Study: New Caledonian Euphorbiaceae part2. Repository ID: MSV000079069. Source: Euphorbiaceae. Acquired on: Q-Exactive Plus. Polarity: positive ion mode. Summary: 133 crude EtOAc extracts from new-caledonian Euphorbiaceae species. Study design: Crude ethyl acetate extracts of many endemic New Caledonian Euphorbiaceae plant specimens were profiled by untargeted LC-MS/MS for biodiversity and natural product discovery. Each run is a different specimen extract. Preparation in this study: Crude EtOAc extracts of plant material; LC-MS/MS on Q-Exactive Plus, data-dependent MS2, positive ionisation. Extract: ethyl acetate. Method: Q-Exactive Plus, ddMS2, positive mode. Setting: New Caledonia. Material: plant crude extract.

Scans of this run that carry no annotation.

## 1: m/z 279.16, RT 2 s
mz = { 51.847, 65.367, 66.755, 75.760, 82.214, 97.861, 118.822, 149.023, 165.425, 167.360 };
relInt = { 40, 195, 42, 45, 38, 41, 40, 1000, 43, 39 };

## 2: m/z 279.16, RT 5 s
mz = { 50.598, 55.655, 57.004, 57.424, 58.108, 64.506, 73.562, 87.649, 96.775, 148.337, 149.023 };
relInt = { 34, 31, 36, 40, 39, 389, 41, 35, 49, 38, 1000 };

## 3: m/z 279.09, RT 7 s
mz = { 64.974, 149.024, 215.123, 219.058, 269.713, 279.094 };
relInt = { 375, 1000, 54, 71, 60, 321 };

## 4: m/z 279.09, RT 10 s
mz = { 51.352, 53.150, 55.780, 56.006, 65.756, 65.760, 65.763, 96.774, 149.023, 279.093 };
relInt = { 42, 49, 44, 41, 54, 110, 67, 50, 1000, 322 };

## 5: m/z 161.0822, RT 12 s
mz = { 52.991, 54.034, 68.050, 69.046, 79.029, 92.050, 93.045, 95.061, 96.045, 104.103, 105.070, 106.941, 107.061, 111.056, 119.061, 119.086, 120.056, 121.063, 132.053, 134.071, 144.056, 161.082 };
relInt = { 40, 85, 264, 53, 51, 49, 553, 244, 108, 43, 84, 39, 57, 52, 193, 54, 735, 263, 43, 188, 40, 1000 };

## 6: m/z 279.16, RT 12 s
mz = { 52.857, 57.071, 65.672, 65.675, 68.614, 96.767, 118.463, 119.559, 140.694, 149.023 };
relInt = { 34, 36, 149, 42, 35, 34, 38, 35, 43, 1000 };

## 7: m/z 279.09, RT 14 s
mz = { 62.961, 64.075, 149.023, 219.057, 279.093 };
relInt = { 45, 731, 1000, 84, 318 };

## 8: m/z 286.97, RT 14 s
mz = { 77.015, 111.150, 129.010, 139.006, 174.962 };
relInt = { 458, 469, 1000, 530, 961 };

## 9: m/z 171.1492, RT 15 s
mz = { 55.055, 72.045, 83.086, 89.071, 171.149 };
relInt = { 58, 676, 60, 1000, 704 };

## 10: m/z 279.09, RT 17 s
mz = { 64.075, 64.078, 120.004, 131.170, 149.023, 253.718, 279.093 };
relInt = { 340, 312, 45, 45, 1000, 51, 335 };

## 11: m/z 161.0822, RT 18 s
mz = { 54.035, 68.050, 92.050, 93.045, 95.061, 96.045, 105.070, 108.055, 119.061, 119.086, 120.056, 121.064, 134.072, 161.082 };
relInt = { 112, 356, 86, 786, 250, 272, 140, 74, 297, 58, 1000, 393, 70, 910 };

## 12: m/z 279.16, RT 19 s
mz = { 57.071, 64.981, 92.091, 149.023 };
relInt = { 87, 55, 47, 1000 };

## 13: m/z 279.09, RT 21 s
mz = { 64.076, 70.000, 149.023, 219.055, 279.093 };
relInt = { 610, 44, 1000, 58, 217 };

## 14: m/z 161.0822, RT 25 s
mz = { 50.964, 52.019, 54.035, 67.030, 68.050, 69.045, 79.030, 92.050, 93.045, 95.061, 96.045, 105.045, 105.070, 107.061, 108.056, 111.056, 119.061, 120.056, 121.064, 134.072, 147.080, 161.082 };
relInt = { 34, 38, 235, 70, 411, 37, 89, 74, 611, 244, 217, 39, 45, 46, 52, 184, 173, 910, 312, 233, 36, 1000 };

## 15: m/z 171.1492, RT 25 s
mz = { 72.045, 83.086, 89.071, 171.149 };
relInt = { 577, 216, 1000, 712 };

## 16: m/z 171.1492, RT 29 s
mz = { 72.045, 83.086, 89.071, 97.065, 171.149 };
relInt = { 713, 202, 1000, 49, 862 };

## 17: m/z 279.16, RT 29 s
mz = { 52.963, 149.023, 175.068, 219.057 };
relInt = { 49, 1000, 44, 54 };

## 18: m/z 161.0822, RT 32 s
mz = { 54.034, 68.050, 69.045, 74.936, 79.030, 92.050, 92.056, 93.045, 95.061, 96.045, 119.060, 120.056, 121.064, 134.072, 161.082 };
relInt = { 93, 464, 63, 52, 106, 86, 45, 712, 216, 226, 259, 960, 301, 81, 1000 };

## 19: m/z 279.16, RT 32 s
mz = { 64.080, 80.934, 97.941, 128.977, 149.023, 217.191, 243.967 };
relInt = { 598, 52, 47, 45, 1000, 51, 48 };

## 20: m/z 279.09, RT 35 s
mz = { 60.513, 64.521, 69.532, 69.804, 71.151, 78.173, 96.774, 149.023, 279.094 };
relInt = { 39, 353, 42, 38, 42, 39, 79, 1000, 262 };

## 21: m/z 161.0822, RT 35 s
mz = { 54.035, 67.030, 68.050, 69.045, 79.030, 92.050, 93.045, 95.061, 96.045, 109.014, 111.055, 119.061, 120.056, 121.064, 134.072, 144.056, 151.889, 161.082 };
relInt = { 80, 35, 334, 42, 125, 63, 557, 138, 193, 34, 33, 188, 688, 225, 76, 40, 34, 1000 };

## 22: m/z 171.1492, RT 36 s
mz = { 53.980, 72.045, 83.086, 89.071, 171.149 };
relInt = { 44, 574, 277, 1000, 775 };

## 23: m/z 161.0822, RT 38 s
mz = { 54.035, 68.050, 79.030, 93.045, 95.061, 96.045, 101.989, 111.056, 119.061, 120.056, 121.064, 134.071, 136.051, 161.082 };
relInt = { 81, 333, 87, 610, 262, 199, 42, 59, 183, 874, 261, 102, 61, 1000 };

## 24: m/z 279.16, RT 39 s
mz = { 52.705, 64.178, 65.373, 74.710, 75.131, 83.528, 107.224, 131.735, 133.667, 149.023, 164.564, 219.056 };
relInt = { 47, 39, 237, 37, 45, 41, 53, 42, 45, 1000, 46, 53 };

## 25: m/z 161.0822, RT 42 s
mz = { 54.034, 66.034, 68.050, 79.030, 80.050, 92.050, 93.045, 95.061, 96.045, 105.045, 107.061, 111.056, 119.061, 119.086, 120.056, 121.064, 134.071, 140.176, 161.082 };
relInt = { 79, 46, 384, 122, 36, 55, 685, 185, 219, 36, 51, 60, 222, 44, 728, 320, 168, 31, 1000 };

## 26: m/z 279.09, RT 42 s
mz = { 59.958, 73.918, 99.903, 149.023, 279.094 };
relInt = { 33, 38, 38, 1000, 195 };

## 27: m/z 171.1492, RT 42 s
mz = { 51.079, 72.045, 83.086, 89.071, 171.149 };
relInt = { 53, 544, 242, 1000, 754 };

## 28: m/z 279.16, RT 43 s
mz = { 57.071, 118.100, 149.023 };
relInt = { 100, 42, 1000 };

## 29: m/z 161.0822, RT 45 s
mz = { 54.035, 57.033, 67.030, 68.050, 69.045, 78.034, 79.030, 81.045, 93.045, 95.061, 96.045, 105.070, 108.056, 111.055, 119.061, 120.056, 121.064, 134.072, 161.082 };
relInt = { 205, 39, 59, 380, 46, 42, 101, 53, 755, 199, 279, 50, 53, 76, 280, 816, 297, 253, 1000 };

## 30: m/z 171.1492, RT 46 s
mz = { 72.045, 83.086, 89.071, 171.149 };
relInt = { 752, 148, 1000, 791 };
